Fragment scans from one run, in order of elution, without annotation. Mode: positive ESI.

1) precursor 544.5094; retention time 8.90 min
272.2545 : 1.00 / 527.3813 : 0.48 / 273.2619 : 0.34 / 471.4351 : 0.34 / 509.4703 : 0.23 /
121.1044 : 0.19 / 149.1270 : 0.19 / 135.1165 : 0.06

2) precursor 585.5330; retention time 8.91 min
195.0370 : 1.00 / 371.0583 : 0.20 / 134.9798 : 0.17 / 373.0565 : 0.14 / 59.0617 : 0.14 /
217.0244 : 0.09 / 525.4659 : 0.09 / 436.9364 : 0.08 / 312.0062 : 0.07 / 567.5558 : 0.06 /
391.0950 : 0.05 / 391.0650 : 0.04 / 116.9610 : 0.04 / 567.0902 : 0.03

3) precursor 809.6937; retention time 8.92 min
809.6962 : 1.00 / 647.5579 : 0.32 / 722.4714 : 0.12 / 792.6033 : 0.10 / 776.5892 : 0.07 /
749.6211 : 0.06 / 727.4874 : 0.06 / 792.6550 : 0.04 / 733.4435 : 0.04 / 655.5350 : 0.03 /
624.5242 : 0.03 / 184.9941 : 0.03 / 59.0627 : 0.02 / 774.6160 : 0.02

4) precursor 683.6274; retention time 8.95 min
683.6260 : 1.00 / 59.0630 : 0.20 / 665.6613 : 0.10 / 666.4640 : 0.05 / 578.5166 : 0.04 /
410.3330 : 0.03 / 489.3044 : 0.03 / 383.3144 : 0.02 / 409.3352 : 0.02 / 647.6537 : 0.02 /
384.3324 : 0.02 / 647.5537 : 0.02 / 412.3512 : 0.01 / 195.0379 : 0.01

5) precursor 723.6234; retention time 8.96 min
706.5065 : 1.00 / 723.6212 : 0.81 / 59.0643 : 0.13 / 529.2681 : 0.09 / 663.4444 : 0.09 /
335.2215 : 0.08 / 580.3564 : 0.08 / 453.2160 : 0.07 / 706.5511 : 0.06 / 454.2218 : 0.06 /
663.5007 : 0.05 / 632.6358 : 0.04 / 327.0789 : 0.04 / 705.4865 : 0.03

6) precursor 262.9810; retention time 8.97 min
262.9791 : 1.00 / 104.9945 : 0.49 / 195.0361 : 0.46 / 180.9770 : 0.16 / 116.9686 : 0.14 /
202.9606 : 0.07 / 203.1195 : 0.07 / 161.0421 : 0.07 / 101.0094 : 0.07 / 203.0360 : 0.06 /
203.1044 : 0.06 / 143.0530 : 0.05 / 82.9969 : 0.03 / 203.0843 : 0.02

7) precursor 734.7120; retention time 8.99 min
184.0726 : 1.00 / 734.7205 : 0.61 / 699.4261 : 0.23 / 627.2555 : 0.18 / 356.9767 : 0.17 /
59.0643 : 0.16 / 609.2612 : 0.11 / 699.6891 : 0.08 / 537.2433 : 0.07 / 195.0313 : 0.05 /
540.5179 : 0.05 / 385.0046 : 0.05 / 308.3011 : 0.03

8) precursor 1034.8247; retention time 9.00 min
976.7703 : 1.00 / 1034.8209 : 0.20 / 184.0727 : 0.05 / 1017.9160 : 0.03

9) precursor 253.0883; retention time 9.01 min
195.0368 : 1.00 / 116.9685 : 0.73 / 59.0635 : 0.39 / 253.0895 : 0.11 / 134.9784 : 0.06 /
152.9891 : 0.04 / 88.9370 : 0.03 / 114.9521 : 0.03

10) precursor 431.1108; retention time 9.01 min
237.0835 : 1.00 / 195.0367 : 0.61 / 116.9675 : 0.23 / 431.1129 : 0.09 / 134.9776 : 0.02

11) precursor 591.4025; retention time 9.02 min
533.3514 : 1.00 / 591.4026 : 0.41 / 530.9832 : 0.40 / 472.9677 : 0.21 / 448.9860 : 0.07 /
449.0169 : 0.07 / 59.0639 : 0.07 / 195.0422 : 0.04

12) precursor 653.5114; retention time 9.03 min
653.5150 : 1.00 / 511.3785 : 0.20 / 568.4501 : 0.17 / 597.4485 : 0.13 / 511.3958 : 0.12 /
348.2962 : 0.11 / 261.1443 : 0.06 / 433.3543 : 0.06 / 243.1351 : 0.06 / 515.3807 : 0.05 /
277.2121 : 0.05 / 593.1154 : 0.04 / 319.2649 : 0.04 / 459.2325 : 0.04

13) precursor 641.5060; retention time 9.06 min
371.0549 : 1.00 / 195.0358 : 0.98 / 565.0785 : 0.64 / 389.0640 : 0.57 / 253.0899 : 0.33 /
641.5132 : 0.21 / 583.0974 : 0.12 / 329.0046 : 0.09 / 59.0628 : 0.05 / 311.0052 : 0.05 /
116.9681 : 0.05 / 583.0776 : 0.04 / 447.1096 : 0.03 / 447.1375 : 0.02

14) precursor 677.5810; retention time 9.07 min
579.5405 : 1.00 / 59.0625 : 0.95 / 659.6586 : 0.46 / 619.3307 : 0.44 / 619.6134 : 0.11

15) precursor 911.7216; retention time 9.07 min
726.5487 : 1.00 / 829.5485 : 0.73 / 911.7229 : 0.72 / 894.6587 : 0.60 / 851.4833 : 0.56 /
818.5297 : 0.36 / 894.7462 : 0.29 / 627.1860 : 0.24 / 894.7779 : 0.19 / 816.3560 : 0.18 /
612.2702 : 0.16 / 59.0604 : 0.14 / 213.7629 : 0.09 / 195.0371 : 0.09

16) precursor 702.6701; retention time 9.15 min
685.6675 : 1.00 / 59.0629 : 0.79 / 700.4772 : 0.58

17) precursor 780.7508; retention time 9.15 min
745.6204 : 1.00 / 780.7479 : 0.94 / 763.6288 : 0.71 / 475.3303 : 0.18 / 59.0620 : 0.13 /
493.3623 : 0.12 / 491.3306 : 0.09 / 463.2867 : 0.09 / 195.0412 : 0.06 / 223.0450 : 0.05 /
493.3404 : 0.05 / 492.3472 : 0.05 / 59.0674 : 0.02

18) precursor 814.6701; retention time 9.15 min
814.6719 : 1.00 / 197.0793 : 0.13 / 613.5720 : 0.09 / 495.4366 : 0.05 / 629.5513 : 0.04 /
797.6384 : 0.04 / 629.5283 : 0.03 / 797.6725 : 0.02 / 629.5629 : 0.02 / 149.1315 : 0.02 /
745.5080 : 0.02 / 467.3907 : 0.02 / 382.3301 : 0.02 / 203.1799 : 0.02

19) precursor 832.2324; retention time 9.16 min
832.2414 : 1.00 / 355.0661 : 0.19 / 281.0490 : 0.10 / 503.1106 : 0.05 / 429.0891 : 0.05 /
221.0856 : 0.04 / 355.1002 : 0.03 / 239.0973 : 0.02 / 299.0741 : 0.01 / 429.1069 : 0.01 /
359.0354 : 0.01 / 341.0186 : 0.01

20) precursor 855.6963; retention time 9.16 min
855.7008 : 1.00 / 59.0634 : 0.06 / 661.5953 : 0.02 / 195.0362 : 0.02

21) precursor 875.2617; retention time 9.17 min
816.8016 : 1.00 / 875.2578 : 0.72 / 816.7655 : 0.22 / 812.8972 : 0.06 / 769.0729 : 0.06 /
59.0609 : 0.05 / 488.3048 : 0.05 / 839.7084 : 0.02

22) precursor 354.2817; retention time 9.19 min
354.2859 : 1.00 / 103.0767 : 0.49 / 59.0574 : 0.21 / 319.2596 : 0.19 / 175.1309 : 0.16 /
294.0035 : 0.15 / 337.2252 : 0.15 / 337.1888 : 0.13 / 312.9697 : 0.12 / 233.9789 : 0.11 /
271.9803 : 0.10 / 195.0368 : 0.10 / 232.9792 : 0.09 / 251.9940 : 0.08

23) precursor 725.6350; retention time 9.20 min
725.6371 : 1.00 / 59.0632 : 0.91 / 531.4877 : 0.03 / 195.0305 : 0.02 / 531.2861 : 0.02 /
667.3940 : 0.02 / 627.5214 : 0.02

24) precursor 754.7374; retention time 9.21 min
754.7335 : 1.00 / 696.6534 : 0.37 / 719.5977 : 0.14 / 551.5052 : 0.11 / 560.5127 : 0.10 /
695.4510 : 0.09 / 59.0640 : 0.08 / 737.6360 : 0.08 / 523.4747 : 0.08 / 736.6970 : 0.07 /
565.5229 : 0.05 / 719.6258 : 0.05 / 425.3310 : 0.05 / 481.3329 : 0.05

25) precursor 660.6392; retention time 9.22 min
660.6360 : 1.00 / 59.0637 : 0.17 / 643.6071 : 0.07 / 387.3650 : 0.05 / 227.1678 : 0.04 /
222.7859 : 0.04 / 222.8923 : 0.03 / 360.3512 : 0.02 / 331.0599 : 0.02 / 249.8823 : 0.01 /
195.0364 : 0.01

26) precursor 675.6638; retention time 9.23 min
360.3521 : 1.00 / 640.6270 : 0.99 / 675.6648 : 0.28 / 658.6383 : 0.04

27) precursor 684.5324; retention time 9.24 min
529.4603 : 1.00 / 411.3453 : 0.43 / 473.3992 : 0.31 / 383.3130 : 0.25 / 203.1064 : 0.24 /
551.5005 : 0.22 / 545.4581 : 0.20 / 579.5337 : 0.19 / 429.0880 : 0.17 / 161.0949 : 0.16 /
684.5259 : 0.13 / 276.1704 : 0.10 / 341.0155 : 0.09 / 355.0665 : 0.08

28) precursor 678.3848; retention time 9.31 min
642.6356 : 1.00 / 643.6392 : 0.11 / 361.3559 : 0.11 / 641.6275 : 0.10 / 362.3597 : 0.07 /
360.3541 : 0.06

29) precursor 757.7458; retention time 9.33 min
757.7399 : 1.00 / 697.5910 : 0.34 / 100.1134 : 0.20 / 337.2399 : 0.10 / 338.2469 : 0.08 /
355.2527 : 0.05 / 356.2547 : 0.03 / 696.5881 : 0.03 / 715.5959 : 0.02 / 698.4824 : 0.01 /
195.0358 : 0.01 / 675.5867 : 0.01 / 417.3170 : 0.01 / 83.0854 : 0.01

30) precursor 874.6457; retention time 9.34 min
680.6195 : 1.00 / 874.6474 : 0.82 / 217.0176 : 0.52 / 545.5032 : 0.03

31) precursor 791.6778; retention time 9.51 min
791.6829 : 1.00 / 59.0629 : 0.11 / 606.5521 : 0.09 / 650.5157 : 0.02 / 733.5531 : 0.01 /
195.0350 : 0.01 / 545.5027 : 0.01 / 650.5395 : 0.01 / 545.0050 : 0.01 / 605.5574 : 0.01

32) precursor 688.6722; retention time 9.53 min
688.6722 : 1.00 / 59.0623 : 0.11 / 671.5027 : 0.06 / 254.1030 : 0.03 / 483.3910 : 0.03 /
671.6335 : 0.02

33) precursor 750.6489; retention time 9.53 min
750.6583 : 1.00 / 507.4396 : 0.31 / 479.4058 : 0.23 / 493.4225 : 0.19 / 505.4284 : 0.08 /
519.4355 : 0.05 / 535.4753 : 0.04 / 533.4547 : 0.04 / 479.4293 : 0.03 / 491.3951 : 0.03 /
491.4089 : 0.03 / 453.3928 : 0.03 / 285.2393 : 0.02 / 521.4516 : 0.02

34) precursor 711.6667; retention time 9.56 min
676.6282 : 1.00 / 711.6600 : 0.66 / 440.4139 : 0.32 / 311.2507 : 0.26 / 439.4167 : 0.16 /
326.2758 : 0.16 / 659.3353 : 0.11 / 486.8851 : 0.10 / 440.4358 : 0.09 / 195.0319 : 0.05 /
217.0170 : 0.03 / 59.0632 : 0.02

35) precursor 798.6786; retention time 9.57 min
227.0548 : 1.00 / 781.6522 : 0.95 / 511.3613 : 0.72 / 259.0803 : 0.29 / 749.6254 : 0.17 /
197.0826 : 0.10 / 497.3436 : 0.10 / 781.7057 : 0.10 / 155.0690 : 0.10 / 213.0379 : 0.06 /
217.0125 : 0.05 / 198.0792 : 0.05 / 465.3127 : 0.03 / 740.5551 : 0.03

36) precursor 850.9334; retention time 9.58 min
815.6656 : 1.00 / 833.6655 : 0.65 / 799.6263 : 0.49 / 817.6308 : 0.34 / 565.3618 : 0.33 /
195.0374 : 0.23 / 833.7246 : 0.22 / 799.6653 : 0.18 / 817.6578 : 0.12 / 799.5963 : 0.12 /
547.3427 : 0.11 / 295.0806 : 0.11 / 295.0645 : 0.10 / 577.4998 : 0.10

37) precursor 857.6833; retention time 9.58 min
195.0368 : 1.00 / 761.5001 : 0.73 / 797.4647 : 0.66 / 59.0629 : 0.58 / 774.5294 : 0.53 /
762.5403 : 0.49 / 792.5536 : 0.37 / 822.5684 : 0.34 / 780.5118 : 0.25 / 762.4918 : 0.24 /
839.5748 : 0.17 / 839.7916 : 0.17 / 663.4694 : 0.15 / 792.5244 : 0.08

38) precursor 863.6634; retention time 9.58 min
863.6588 : 1.00 / 69.0474 : 0.21 / 781.6301 : 0.12 / 576.5065 : 0.03 / 801.4124 : 0.02

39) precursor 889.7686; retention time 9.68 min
889.7660 : 1.00 / 195.0329 : 0.11 / 872.7515 : 0.10 / 59.0629 : 0.07 / 744.4359 : 0.07 /
589.4987 : 0.06 / 546.5099 : 0.06 / 382.1637 : 0.05 / 605.0870 : 0.05 / 602.5242 : 0.05 /
829.5029 : 0.04 / 745.4644 : 0.03 / 217.0140 : 0.02 / 237.0913 : 0.02

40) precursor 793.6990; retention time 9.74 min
793.7016 : 1.00 / 735.5654 : 0.11 / 59.0629 : 0.10 / 652.5265 : 0.07 / 652.5552 : 0.04 /
520.4445 : 0.03 / 550.4847 : 0.03 / 791.1696 : 0.02 / 521.4413 : 0.01 / 546.5147 : 0.01 /
549.4468 : 0.01 / 652.4900 : 0.01 / 776.6866 : 0.01 / 758.6603 : 0.01

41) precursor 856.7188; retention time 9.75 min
856.7186 : 1.00 / 537.4847 : 0.19 / 761.5074 : 0.09 / 791.5456 : 0.08 / 425.3270 : 0.08 /
773.5348 : 0.07 / 809.5576 : 0.04 / 797.5037 : 0.04 / 411.3095 : 0.03 / 441.3232 : 0.03 /
427.3067 : 0.03 / 523.4705 : 0.03 / 439.3419 : 0.03 / 662.6276 : 0.02

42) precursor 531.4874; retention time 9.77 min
531.4865 : 1.00 / 494.9464 : 0.05 / 123.1181 : 0.04 / 237.0808 : 0.04 / 529.7886 : 0.02 /
195.0377 : 0.02 / 81.0711 : 0.01 / 57.0754 : 0.01

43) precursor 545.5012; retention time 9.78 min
545.5040 : 1.00 / 123.1179 : 0.05 / 508.9513 : 0.02 / 320.9993 : 0.01 / 543.7303 : 0.01 /
95.0835 : 0.01 / 195.0402 : 0.01 / 397.0284 : 0.01 / 508.9703 : 0.01 / 186.9975 : 0.01 /
71.0876 : 0.01 / 543.7599 : 0.01 / 81.0719 : 0.01

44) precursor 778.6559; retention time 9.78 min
507.4384 : 1.00 / 521.4551 : 0.42 / 743.6183 : 0.42 / 535.4697 : 0.41 / 533.4534 : 0.20 /
519.4374 : 0.19 / 761.6262 : 0.12 / 547.4683 : 0.11 / 493.4242 : 0.09 / 491.3416 : 0.07 /
479.4091 : 0.07 / 473.3315 : 0.06 / 561.4894 : 0.05 / 505.4238 : 0.05

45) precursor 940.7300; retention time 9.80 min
940.7336 : 1.00 / 595.4693 : 0.29 / 746.6258 : 0.14 / 745.6284 : 0.06 / 695.5115 : 0.05 /
880.4813 : 0.03 / 217.0160 : 0.02 / 695.4854 : 0.02 / 858.7071 : 0.02 / 746.5111 : 0.02 /
813.7928 : 0.02 / 883.7424 : 0.02 / 560.0220 : 0.02 / 490.3951 : 0.02

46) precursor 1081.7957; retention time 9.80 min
1046.8864 : 1.00 / 1064.9054 : 0.76 / 887.8167 : 0.58 / 1021.6049 : 0.49 / 1064.9612 : 0.38 /
935.4144 : 0.24 / 1022.7634 : 0.21 / 59.0610 : 0.19 / 1021.7200 : 0.12 / 887.7684 : 0.12 /
671.5629 : 0.10

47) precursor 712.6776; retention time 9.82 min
677.6406 : 1.00 / 712.6877 : 0.17 / 439.4158 : 0.15 / 313.2770 : 0.14 / 327.2868 : 0.10 /
453.4210 : 0.05 / 299.2630 : 0.04 / 695.6727 : 0.04 / 425.3957 : 0.04 / 453.4370 : 0.03 /
439.3316 : 0.03 / 659.6400 : 0.03 / 565.4924 : 0.02 / 439.3864 : 0.02

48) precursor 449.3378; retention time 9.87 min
449.3383 : 1.00 / 59.0635 : 0.85 / 195.0364 : 0.38 / 405.0038 : 0.30 / 391.0723 : 0.20 /
389.0400 : 0.18 / 197.0421 : 0.17 / 329.9780 : 0.16 / 318.9882 : 0.16 / 196.0428 : 0.15 /
239.0025 : 0.15 / 308.9680 : 0.14 / 367.0905 : 0.14 / 306.9970 : 0.13

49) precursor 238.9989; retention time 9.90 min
238.9986 : 1.00 / 197.0361 : 0.21 / 163.0748 : 0.20 / 116.9666 : 0.15 / 105.0343 : 0.06 /
80.9472 : 0.05

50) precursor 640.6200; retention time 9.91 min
367.3546 : 1.00 / 640.6204 : 0.82 / 521.5323 : 0.80 / 395.3898 : 0.38 / 353.3372 : 0.27 /
283.2547 : 0.26 / 605.5397 : 0.12 / 381.3661 : 0.09 / 521.5615 : 0.07 / 381.3799 : 0.06 /
582.3141 : 0.04

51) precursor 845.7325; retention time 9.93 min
845.7303 : 1.00 / 59.0622 : 0.07 / 681.6116 : 0.04 / 787.5999 : 0.02 / 548.4591 : 0.02 /
609.3172 : 0.02 / 195.0429 : 0.01 / 805.8044 : 0.01 / 747.5253 : 0.01 / 600.5024 : 0.01 /
569.3788 : 0.01 / 741.4238 : 0.01 / 573.4896 : 0.01 / 785.5970 : 0.01

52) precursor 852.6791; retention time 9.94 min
852.6910 : 1.00 / 835.6859 : 0.64 / 801.6125 : 0.55 / 817.6310 : 0.50 / 579.5336 : 0.48 /
835.6472 : 0.47 / 817.6685 : 0.44 / 195.0334 : 0.43 / 612.8795 : 0.32 / 551.5005 : 0.29 /
819.6611 : 0.24 / 406.6797 : 0.23 / 819.6248 : 0.22 / 805.6362 : 0.22

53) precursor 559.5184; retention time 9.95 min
559.5187 : 1.00 / 486.4293 : 0.07 / 123.1185 : 0.05 / 499.2025 : 0.03 / 365.1337 : 0.03 /
394.9991 : 0.03 / 345.0873 : 0.03 / 238.9990 : 0.01

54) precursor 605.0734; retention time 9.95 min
217.0175 : 1.00 / 411.0457 : 0.79 / 605.0746 : 0.15 / 448.8294 : 0.03

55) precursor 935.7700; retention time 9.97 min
935.7833 : 1.00 / 741.7365 : 0.07 / 741.7122 : 0.04 / 918.7866 : 0.04 / 741.6519 : 0.03 /
59.0615 : 0.03 / 853.7700 : 0.03 / 828.6650 : 0.03 / 850.6863 : 0.03 / 918.7461 : 0.02 /
858.7383 : 0.01 / 846.6756 : 0.01 / 547.0245 : 0.01 / 217.0135 : 0.01

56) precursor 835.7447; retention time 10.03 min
835.7510 : 1.00 / 59.0632 : 0.12 / 535.4755 : 0.04 / 833.0875 : 0.03 / 184.0715 : 0.03 /
547.4628 : 0.03 / 549.4938 : 0.02 / 535.4572 : 0.01 / 535.4957 : 0.01 / 185.0766 : 0.01 /
536.4743 : 0.01

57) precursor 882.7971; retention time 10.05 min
865.6946 : 1.00 / 197.0814 : 0.80 / 198.0857 : 0.35 / 847.6905 : 0.14 / 673.5112 : 0.09 /
864.7073 : 0.07 / 218.1971 : 0.06 / 237.1121 : 0.06 / 647.5111 : 0.06 / 149.1352 : 0.06 /
123.1172 : 0.06 / 833.6668 : 0.06 / 199.0854 : 0.06 / 163.1494 : 0.06

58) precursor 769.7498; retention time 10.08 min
769.7415 : 1.00 / 524.4763 : 0.24 / 496.4434 : 0.16 / 523.4722 : 0.10 / 510.4599 : 0.10 /
495.4412 : 0.09 / 509.4577 : 0.05 / 552.5091 : 0.04 / 696.6641 : 0.03 / 538.4899 : 0.03 /
537.4875 : 0.01 / 551.4993 : 0.01 / 482.4271 : 0.01 / 767.2902 : 0.01

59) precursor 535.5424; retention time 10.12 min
535.5416 : 1.00 / 237.2292 : 0.29 / 475.2894 : 0.24 / 259.0676 : 0.20 / 195.0377 : 0.18 /
237.2182 : 0.15 / 255.2384 : 0.14 / 419.2268 : 0.10 / 259.1377 : 0.08 / 239.0110 : 0.07 /
219.2138 : 0.07 / 181.1603 : 0.06 / 81.0762 : 0.06 / 137.1367 : 0.05

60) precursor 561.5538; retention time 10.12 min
561.5612 : 1.00 / 524.4885 : 0.41 / 543.5358 : 0.21 / 237.2185 : 0.14 / 406.2216 : 0.13 /
123.1166 : 0.12 / 255.2267 : 0.11 / 195.0323 : 0.09 / 173.0759 : 0.06 / 219.2107 : 0.03

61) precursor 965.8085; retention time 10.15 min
965.8054 : 1.00 / 771.7723 : 0.14 / 905.5806 : 0.08 / 771.7301 : 0.04 / 801.7024 : 0.03 /
59.0630 : 0.03 / 902.4554 : 0.02 / 391.1669 : 0.02 / 870.8231 : 0.02 / 801.6680 : 0.02 /
799.6524 : 0.02 / 771.4815 : 0.02 / 771.6854 : 0.02 / 902.5168 : 0.01

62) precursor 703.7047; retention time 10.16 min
686.6797 : 1.00 / 703.7017 : 0.39 / 366.3691 : 0.31 / 338.3419 : 0.24 / 349.3501 : 0.10 /
321.3113 : 0.05 / 331.3406 : 0.04 / 509.3003 : 0.03 / 59.0628 : 0.02

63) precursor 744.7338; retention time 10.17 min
744.7318 : 1.00 / 59.0624 : 0.12 / 603.5265 : 0.10 / 684.4240 : 0.08 / 629.5327 : 0.07 /
727.5008 : 0.04 / 684.3926 : 0.04 / 133.0864 : 0.02 / 684.3701 : 0.01 / 670.6516 : 0.01 /
184.0744 : 0.01

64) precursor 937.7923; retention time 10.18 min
937.7891 : 1.00 / 877.6326 : 0.31 / 902.7451 : 0.06 / 59.0623 : 0.06 / 879.5463 : 0.05 /
852.7483 : 0.02 / 877.4819 : 0.01

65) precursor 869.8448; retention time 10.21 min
869.8367 : 1.00 / 787.6769 : 0.14 / 796.7521 : 0.03 / 787.7265 : 0.01 / 811.6170 : 0.01 /
804.4844 : 0.01 / 867.0972 : 0.01 / 852.5963 : 0.01 / 784.5604 : 0.01 / 730.6954 : 0.01

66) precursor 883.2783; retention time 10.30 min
883.2726 : 1.00 / 579.8224 : 0.23 / 578.8085 : 0.18 / 610.8677 : 0.18 / 611.8804 : 0.16 /
580.8286 : 0.13 / 877.7216 : 0.12 / 612.8889 : 0.10 / 581.8395 : 0.05 / 577.8068 : 0.03 /
580.8539 : 0.02 / 613.8866 : 0.02 / 865.8260 : 0.02 / 743.6971 : 0.02

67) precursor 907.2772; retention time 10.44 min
907.2769 : 1.00 / 650.6473 : 0.12 / 888.8460 : 0.05 / 606.8584 : 0.03 / 608.8582 : 0.03 /
871.8253 : 0.02 / 668.6382 : 0.02 / 888.9029 : 0.02 / 724.8528 : 0.02 / 678.6713 : 0.02 /
429.0787 : 0.01 / 602.8226 : 0.01 / 623.4905 : 0.01 / 609.8669 : 0.01

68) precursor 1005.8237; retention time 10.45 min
923.3029 : 1.00 / 811.7989 : 0.86 / 1005.8229 : 0.17 / 924.3067 : 0.03 / 920.2999 : 0.02 /
634.8707 : 0.02

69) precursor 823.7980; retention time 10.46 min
550.4875 : 1.00 / 552.5032 : 0.90 / 549.4823 : 0.56 / 551.5015 : 0.45 / 578.5190 : 0.18 /
524.4726 : 0.16 / 750.7081 : 0.15 / 523.4699 : 0.09 / 564.5054 : 0.07 / 522.4571 : 0.06 /
577.5098 : 0.05 / 313.2732 : 0.05 / 521.4539 : 0.05 / 580.5364 : 0.05

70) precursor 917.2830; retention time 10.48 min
612.8815 : 1.00 / 613.8879 : 0.77 / 611.8771 : 0.30 / 614.8948 : 0.19 / 610.8959 : 0.05 /
914.3878 : 0.05

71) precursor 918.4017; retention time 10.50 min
613.8870 : 1.00 / 612.8820 : 0.34 / 614.8954 : 0.33 / 611.9042 : 0.06 / 615.8930 : 0.06 /
615.5132 : 0.05 / 915.3919 : 0.05

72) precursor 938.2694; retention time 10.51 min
938.2734 : 1.00 / 924.3068 : 0.13 / 864.8020 : 0.02 / 635.8470 : 0.01 / 935.2881 : 0.01 /
824.8102 : 0.01

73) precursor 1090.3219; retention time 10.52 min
1090.3137 : 1.00 / 195.0351 : 0.68 / 923.2960 : 0.24 / 922.3273 : 0.09 / 922.2689 : 0.08 /
811.7880 : 0.07 / 920.2678 : 0.07 / 1030.2561 : 0.07 / 918.3412 : 0.06 / 926.3134 : 0.05 /
1028.2665 : 0.05 / 926.3542 : 0.04 / 116.9677 : 0.04 / 196.0428 : 0.04

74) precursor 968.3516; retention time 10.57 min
968.3499 : 1.00 / 59.0635 : 0.41 / 908.0512 : 0.18 / 908.3405 : 0.12 / 909.8963 : 0.09 /
69.0462 : 0.09 / 907.3008 : 0.08 / 60.0649 : 0.05 / 869.7461 : 0.04 / 765.9617 : 0.04

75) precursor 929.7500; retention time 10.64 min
929.7501 : 1.00 / 847.7924 : 0.05 / 625.8934 : 0.03 / 624.8810 : 0.02 / 59.0628 : 0.02 /
912.7792 : 0.02 / 609.8640 : 0.02 / 655.5598 : 0.02 / 627.8982 : 0.01 / 894.6523 : 0.01 /
628.5326 : 0.01 / 626.9117 : 0.01 / 673.5175 : 0.01 / 579.5178 : 0.01

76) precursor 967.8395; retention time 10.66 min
967.8370 : 1.00 / 882.7591 : 0.16 / 59.0632 : 0.05 / 907.7608 : 0.02 / 885.7702 : 0.01 /
797.7867 : 0.01 / 923.7701 : 0.01

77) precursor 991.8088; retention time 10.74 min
797.7823 : 1.00 / 991.8114 : 0.15 / 724.6962 : 0.02

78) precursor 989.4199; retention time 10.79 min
989.4188 : 1.00 / 827.8404 : 0.20 / 826.8183 : 0.14 / 933.7704 : 0.12 / 852.4940 : 0.12 /
795.7695 : 0.11 / 986.8089 : 0.09 / 59.0622 : 0.07 / 970.9240 : 0.06 / 774.8038 : 0.06 /
757.0713 : 0.05 / 933.8243 : 0.03 / 907.7612 : 0.03 / 907.7867 : 0.03

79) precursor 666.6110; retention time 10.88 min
369.3505 : 1.00 / 287.2704 : 0.05 / 551.4998 : 0.04 / 259.2436 : 0.04 / 649.5657 : 0.03 /
233.2243 : 0.03 / 243.2111 : 0.03 / 175.1477 : 0.02 / 649.5442 : 0.02 / 215.1766 : 0.02 /
365.2233 : 0.02 / 201.1610 : 0.02

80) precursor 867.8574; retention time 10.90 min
580.5359 : 1.00 / 579.5327 : 0.66

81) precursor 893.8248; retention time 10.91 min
893.8287 : 1.00 / 858.7081 : 0.18 / 580.5354 : 0.12 / 828.6619 : 0.11 / 579.5324 : 0.10 /
846.6799 : 0.09 / 876.7159 : 0.06 / 606.5571 : 0.05 / 59.0631 : 0.04 / 576.3876 : 0.04 /
594.5550 : 0.04 / 605.5472 : 0.03 / 867.8508 : 0.03 / 592.3800 : 0.03

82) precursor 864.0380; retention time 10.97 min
825.8095 : 1.00 / 752.7234 : 0.83 / 590.5552 : 0.28 / 589.5558 : 0.22 / 825.8351 : 0.15 /
564.5432 : 0.14 / 696.6419 : 0.12 / 563.5520 : 0.10 / 592.5739 : 0.09 / 846.9102 : 0.07 /
579.5349 : 0.07 / 605.5272 : 0.05 / 577.5098 : 0.05 / 686.6410 : 0.04

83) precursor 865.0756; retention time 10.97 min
579.5339 : 1.00 / 563.4994 : 0.48 / 591.5273 : 0.33 / 577.5016 : 0.32 / 564.5763 : 0.21 /
605.5515 : 0.11 / 591.5643 : 0.11 / 590.5709 : 0.05

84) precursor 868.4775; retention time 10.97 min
580.5355 : 1.00 / 579.5326 : 0.51 / 581.5394 : 0.08

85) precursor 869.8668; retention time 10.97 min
581.5393 : 1.00 / 582.5417 : 0.80 / 580.5356 : 0.60 / 579.5321 : 0.13

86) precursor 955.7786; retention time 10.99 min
873.7739 : 1.00 / 955.7730 : 0.57 / 911.7575 : 0.22 / 872.7706 : 0.09 / 619.5209 : 0.09 /
871.7659 : 0.08 / 315.2253 : 0.06 / 641.5098 : 0.04

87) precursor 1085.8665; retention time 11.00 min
237.0836 : 1.00 / 1085.8717 : 0.33 / 195.0371 : 0.16 / 990.6813 : 0.14 / 1050.7927 : 0.14 /
871.7492 : 0.07 / 825.8145 : 0.05 / 640.3325 : 0.04 / 871.7793 : 0.04 / 1026.1326 : 0.03 /
906.6355 : 0.03 / 116.9666 : 0.02

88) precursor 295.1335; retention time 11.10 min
237.0821 : 1.00 / 195.0355 : 0.91 / 116.9678 : 0.58 / 134.9793 : 0.07 / 114.9524 : 0.03

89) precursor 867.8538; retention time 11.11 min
867.8562 : 1.00 / 580.5346 : 0.20 / 579.5311 : 0.11 / 855.8611 : 0.03 / 794.7606 : 0.02 /
855.8333 : 0.01 / 847.8032 : 0.01 / 865.1275 : 0.01 / 807.5799 : 0.01 / 728.7139 : 0.01 /
782.7684 : 0.01

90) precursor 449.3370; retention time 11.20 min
449.3416 : 1.00 / 59.0633 : 0.64 / 388.9220 : 0.27 / 239.0003 : 0.26 / 431.8985 : 0.26 /
195.0333 : 0.25 / 318.9810 : 0.25 / 128.9521 : 0.14 / 321.0021 : 0.13 / 254.0965 : 0.12 /
284.9756 : 0.10 / 388.8942 : 0.09 / 326.8823 : 0.08 / 116.9667 : 0.08

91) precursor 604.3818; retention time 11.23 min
604.3803 : 1.00 / 263.1631 : 0.40 / 207.1006 : 0.19 / 475.2265 : 0.18 / 177.1278 : 0.16 /
531.3048 : 0.09 / 219.1387 : 0.05 / 543.9601 : 0.04 / 414.9838 : 0.02 / 87.0449 : 0.02 /
268.9898 : 0.02 / 163.0760 : 0.01 / 587.3445 : 0.01

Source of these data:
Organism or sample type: Mus musculus
Sample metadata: method: positive ion mode; material: Retina; genotype: db/db diabetic; health: diabetic
Project: Metabolomics Workbench ST000667 - GNPS - Diabetic Microvascular Plasma/Tissue Comparison
